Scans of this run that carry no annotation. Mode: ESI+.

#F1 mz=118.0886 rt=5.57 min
99.946 [21]
118.085 [100]

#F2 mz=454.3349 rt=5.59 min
104.104 [66]
157.081 [23]
160.057 [11]
184.073 [86]
217.065 [38]
222.114 [19]
240.107 [27]
247.812 [24]
307.228 [29]
328.757 [23]
366.652 [23]
370.796 [26]
405.677 [22]
413.049 [25]
417.087 [25]
418.883 [22]
440.258 [23]
452.312 [100]

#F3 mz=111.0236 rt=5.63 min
89.008 [100]
93.954 [36]
96.011 [36]
98.964 [56]
99.019 [36]
99.947 [29]
100.014 [81]
109.024 [58]

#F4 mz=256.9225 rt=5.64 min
118.954 [6]
135.938 [43]
163.145 [32]
177.046 [38]
190.070 [22]
193.868 [30]
195.206 [30]
215.890 [38]
217.890 [21]
219.900 [27]
233.902 [48]
234.902 [27]
235.753 [15]
235.895 [31]
235.944 [41]
240.263 [28]
251.913 [100]
252.911 [30]

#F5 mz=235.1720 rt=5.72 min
101.064 [20]
117.958 [21]
151.940 [2]
219.136 [25]
226.886 [11]
231.943 [11]
235.169 [100]

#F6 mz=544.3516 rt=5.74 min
104.108 [24]
166.062 [2]
184.074 [100]
185.077 [7]
258.113 [3]
526.325 [6]
527.348 [2]

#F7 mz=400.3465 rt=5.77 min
115.963 [9]
129.047 [7]
131.984 [6]
158.956 [6]
160.991 [8]
185.077 [12]
195.200 [2]
212.044 [8]
215.028 [5]
227.857 [7]
255.129 [14]
271.932 [8]
290.922 [12]
294.113 [8]
341.271 [18]
342.274 [10]
349.987 [11]
353.964 [9]
369.839 [6]
373.935 [9]
375.787 [7]
378.003 [22]
379.022 [7]
380.756 [4]
387.015 [19]
388.019 [11]
388.919 [2]
389.449 [3]
400.345 [100]

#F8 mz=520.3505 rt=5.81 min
98.981 [6]
104.109 [19]
119.944 [7]
184.076 [100]
197.149 [6]
241.103 [3]
245.785 [8]
263.253 [4]
269.034 [3]
337.290 [5]
353.252 [2]
364.702 [6]
390.764 [4]
399.023 [4]
417.792 [4]
422.989 [4]
443.257 [7]
467.189 [4]
470.486 [7]
478.287 [5]
502.332 [16]
502.663 [4]
518.314 [3]

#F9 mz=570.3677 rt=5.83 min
102.054 [3]
104.110 [4]
147.063 [3]
160.979 [4]
184.074 [100]
185.083 [6]
186.086 [5]
213.082 [3]
213.156 [3]
258.893 [4]
284.136 [3]
289.149 [4]
304.853 [3]
306.803 [4]
311.151 [3]
334.830 [4]
347.878 [2]
382.899 [3]
490.704 [3]
491.975 [2]
492.696 [3]
522.707 [3]
527.985 [2]
529.007 [3]
536.877 [2]
536.999 [3]
539.508 [5]
550.880 [4]
555.398 [2]
568.336 [9]
568.439 [2]

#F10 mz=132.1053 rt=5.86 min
86.098 [31]
112.965 [24]
116.977 [13]
132.102 [100]

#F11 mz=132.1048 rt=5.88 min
86.100 [19]
88.942 [8]
132.102 [100]

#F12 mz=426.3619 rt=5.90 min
175.007 [77]
239.882 [24]
309.206 [100]
312.863 [62]
333.152 [66]
368.765 [78]
407.834 [46]
409.750 [85]
421.739 [60]

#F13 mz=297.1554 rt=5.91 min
103.077 [18]
167.104 [10]
181.127 [25]
188.035 [25]
215.018 [15]
233.903 [16]
239.993 [15]
240.101 [100]
252.905 [6]
255.225 [9]
255.861 [13]
259.996 [13]
272.011 [25]
274.919 [14]
284.884 [3]

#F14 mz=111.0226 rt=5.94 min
79.016 [68]
98.966 [36]
99.013 [29]
106.015 [100]
109.023 [71]
111.022 [90]

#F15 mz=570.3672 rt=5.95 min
104.109 [88]
181.031 [19]
184.074 [100]
185.083 [26]
186.876 [4]
234.963 [9]
250.857 [15]
258.118 [14]
277.142 [12]
297.075 [17]
299.132 [9]
321.234 [12]
348.725 [9]
387.300 [7]
413.288 [9]
455.954 [11]
457.762 [16]
518.740 [9]
529.713 [12]
538.952 [5]
548.491 [13]
552.347 [22]
552.394 [9]
567.398 [11]

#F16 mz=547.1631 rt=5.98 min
86.099 [6]
104.108 [24]
105.113 [10]
124.999 [6]
149.130 [3]
184.073 [100]
187.080 [5]
258.127 [5]
273.165 [3]
322.935 [4]
340.726 [2]
369.348 [4]
373.717 [5]
398.076 [7]
406.084 [5]
417.787 [7]
428.072 [7]
469.257 [3]
474.707 [4]
483.131 [4]
491.028 [3]
522.712 [3]
524.939 [4]
526.328 [4]
526.694 [3]
528.331 [7]
529.147 [5]
529.340 [4]
545.392 [7]
547.159 [11]

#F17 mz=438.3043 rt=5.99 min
145.101 [7]
165.087 [2]
171.005 [9]
178.028 [7]
258.829 [5]
266.289 [35]
267.284 [4]
272.244 [5]
284.302 [3]
285.288 [4]
320.051 [4]
327.990 [2]
343.706 [6]
364.263 [6]
365.245 [2]
372.116 [3]
381.099 [5]
395.254 [4]
396.267 [7]
411.832 [7]
420.272 [4]
421.292 [6]
438.299 [100]

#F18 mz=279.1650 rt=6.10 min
115.966 [32]
149.025 [100]
150.037 [28]
202.871 [19]
205.088 [5]
215.891 [20]
220.094 [21]
220.876 [15]
227.014 [26]
243.883 [18]
249.916 [18]
257.877 [12]
263.247 [21]
277.182 [22]
277.224 [17]

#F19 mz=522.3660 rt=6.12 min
167.070 [4]
177.002 [5]
184.074 [100]
184.883 [5]
185.080 [7]
260.196 [3]
282.088 [7]
326.249 [2]
364.437 [5]
364.717 [5]
375.683 [2]
386.348 [5]
413.985 [2]
477.039 [5]
478.024 [6]
480.993 [3]
505.344 [3]
506.363 [5]
522.368 [54]

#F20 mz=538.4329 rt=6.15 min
102.089 [15]
104.110 [29]
173.937 [13]
184.080 [39]
278.936 [17]
283.260 [28]
284.276 [18]
287.133 [14]
300.287 [17]
305.744 [14]
323.331 [11]
335.214 [16]
340.323 [100]
341.091 [12]
341.328 [21]
381.318 [15]
401.188 [14]
407.790 [20]
414.232 [10]
418.100 [15]
479.672 [11]
504.360 [6]
535.345 [20]
536.393 [12]

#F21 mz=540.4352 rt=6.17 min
103.094 [15]
104.110 [100]
105.101 [15]
115.965 [12]
133.089 [7]
211.144 [16]
228.969 [17]
231.983 [5]
240.879 [17]
241.110 [8]
273.005 [5]
281.157 [14]
281.178 [17]
283.272 [26]
290.939 [4]
339.225 [11]
339.290 [11]
340.324 [46]
366.375 [11]
394.035 [9]
445.272 [11]
446.361 [3]
475.213 [8]
485.272 [25]
485.325 [17]
497.722 [18]
499.829 [11]
501.229 [8]
504.247 [9]
504.346 [10]
505.340 [8]
511.794 [15]
528.985 [16]
538.359 [9]
538.420 [35]
538.472 [4]

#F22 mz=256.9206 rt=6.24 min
116.001 [23]
170.926 [28]
192.876 [21]
192.903 [33]
195.138 [18]
215.887 [39]
233.900 [100]
251.907 [13]
253.911 [23]

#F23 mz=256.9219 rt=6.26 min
95.018 [15]
115.968 [14]
117.961 [12]
127.078 [15]
211.142 [14]
215.891 [32]
215.932 [16]
216.117 [10]
219.870 [20]
229.868 [13]
233.903 [100]
234.900 [17]
251.907 [9]
255.089 [18]

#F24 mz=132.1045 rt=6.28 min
86.100 [32]
109.022 [15]
110.022 [15]
111.024 [17]
115.964 [12]
121.011 [14]
132.101 [100]

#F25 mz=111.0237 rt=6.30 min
87.003 [82]
88.004 [43]
97.008 [53]
100.013 [48]
100.955 [21]
106.014 [100]

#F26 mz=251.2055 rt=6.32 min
93.070 [83]
107.072 [6]
139.079 [26]
145.096 [54]
146.100 [25]
149.094 [49]
149.132 [54]
153.087 [35]
159.112 [46]
167.108 [78]
177.135 [21]
181.127 [51]
186.158 [50]
191.180 [100]
205.201 [45]
229.051 [42]
233.198 [64]

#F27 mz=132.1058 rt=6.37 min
86.100 [30]
87.102 [25]
109.018 [25]
111.019 [18]
132.105 [100]

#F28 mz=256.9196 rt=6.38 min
147.067 [15]
192.866 [11]
217.865 [22]
217.884 [16]
233.901 [75]
235.894 [31]
240.129 [14]
243.892 [4]
244.895 [17]
251.911 [100]
253.908 [25]
256.918 [24]

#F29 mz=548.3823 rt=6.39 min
104.109 [73]
148.986 [3]
169.085 [11]
184.075 [100]
185.016 [3]
185.078 [14]
251.213 [8]
263.147 [13]
274.199 [3]
284.839 [7]
293.060 [8]
299.944 [11]
308.028 [15]
327.301 [13]
328.976 [15]
341.822 [6]
355.728 [12]
364.754 [9]
365.300 [17]
448.857 [8]
460.885 [10]
471.302 [5]
475.011 [11]
491.710 [7]
497.979 [4]
501.724 [9]
507.773 [8]
519.176 [5]
519.209 [6]
527.996 [9]
530.359 [9]
536.989 [10]

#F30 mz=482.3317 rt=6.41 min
104.114 [7]
107.058 [6]
109.101 [4]
177.170 [3]
181.026 [6]
184.079 [7]
198.051 [5]
198.964 [4]
237.154 [3]
238.115 [5]
240.105 [4]
241.065 [6]
262.815 [4]
310.311 [8]
341.303 [100]
341.346 [8]
342.308 [22]
411.157 [4]
413.293 [5]
421.269 [6]
422.278 [8]
430.752 [5]
446.306 [3]
448.820 [3]
461.307 [3]
463.776 [3]
464.316 [47]
465.225 [3]
465.319 [5]
466.179 [3]
466.305 [2]
477.128 [3]
479.234 [3]
479.339 [4]
480.220 [5]
480.345 [18]

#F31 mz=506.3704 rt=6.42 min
104.108 [100]
122.032 [11]
125.005 [22]
151.078 [3]
178.949 [7]
184.073 [20]
184.102 [3]
210.041 [15]
233.970 [11]
240.107 [18]
254.928 [10]
302.969 [9]
313.821 [8]
323.137 [9]
337.101 [11]
349.312 [14]
367.328 [9]
396.752 [7]
407.199 [9]
411.266 [9]
428.174 [8]
429.833 [7]
436.212 [17]
443.847 [9]
445.705 [8]
446.755 [8]
452.740 [16]
461.257 [11]
492.351 [10]
502.761 [7]
504.299 [23]

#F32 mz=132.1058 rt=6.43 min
86.097 [39]
86.109 [23]
119.982 [8]
128.962 [14]
132.102 [100]

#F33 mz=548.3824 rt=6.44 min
104.104 [100]
117.964 [25]
121.101 [32]
133.089 [40]
135.120 [40]
184.076 [90]
188.091 [38]
238.045 [9]
256.808 [29]
272.002 [21]
280.084 [43]
321.950 [60]
329.982 [32]
361.014 [32]
385.199 [26]
405.054 [38]
508.227 [26]
511.240 [26]
524.992 [40]
528.395 [44]
530.348 [44]
536.993 [15]
540.494 [8]

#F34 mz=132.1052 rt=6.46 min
86.097 [28]
112.967 [10]
113.965 [12]
132.102 [100]

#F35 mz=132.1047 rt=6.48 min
86.099 [100]
113.960 [21]
115.968 [20]
132.106 [26]

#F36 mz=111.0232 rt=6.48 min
88.005 [54]
98.960 [31]
100.012 [100]

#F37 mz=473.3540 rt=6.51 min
86.062 [5]
143.092 [28]
162.041 [22]
184.072 [18]
219.009 [17]
240.025 [17]
251.053 [18]
264.000 [21]
301.134 [14]
307.089 [15]
307.114 [18]
314.808 [15]
325.019 [18]
328.380 [21]
329.214 [15]
350.718 [18]
363.184 [23]
395.146 [8]
420.240 [12]
423.350 [26]
455.199 [7]
469.866 [30]
473.348 [100]

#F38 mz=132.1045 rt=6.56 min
86.097 [45]
88.024 [12]
101.011 [16]
112.023 [20]
113.967 [11]
117.961 [6]
132.103 [100]

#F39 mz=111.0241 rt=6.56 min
89.004 [34]
97.012 [49]
98.987 [6]
100.015 [33]
100.084 [12]
106.014 [39]
109.022 [100]

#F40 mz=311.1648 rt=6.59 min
116.973 [12]
131.983 [6]
172.970 [10]
174.996 [19]
177.130 [15]
181.017 [30]
181.036 [19]
183.224 [13]
189.008 [14]
191.181 [21]
209.120 [29]
222.067 [21]
233.036 [20]
237.110 [10]
237.290 [5]
239.994 [11]
240.102 [100]
240.155 [15]
241.107 [14]
242.042 [5]
250.110 [18]
255.984 [17]
257.987 [19]
259.878 [8]
260.080 [15]
262.997 [15]
267.809 [15]
274.019 [9]
276.019 [11]
287.005 [19]
302.017 [18]

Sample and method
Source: Homo sapiens
MS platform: maXis
Preparation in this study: Extraction followed a lab SOP for saliva extraction; LC-MS/MS on a maXis instrument.
Study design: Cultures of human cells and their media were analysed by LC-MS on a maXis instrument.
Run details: material: cell culture; method: maXis
Dataset: Human cell cultures
Tags: cell cultures, media
MassIVE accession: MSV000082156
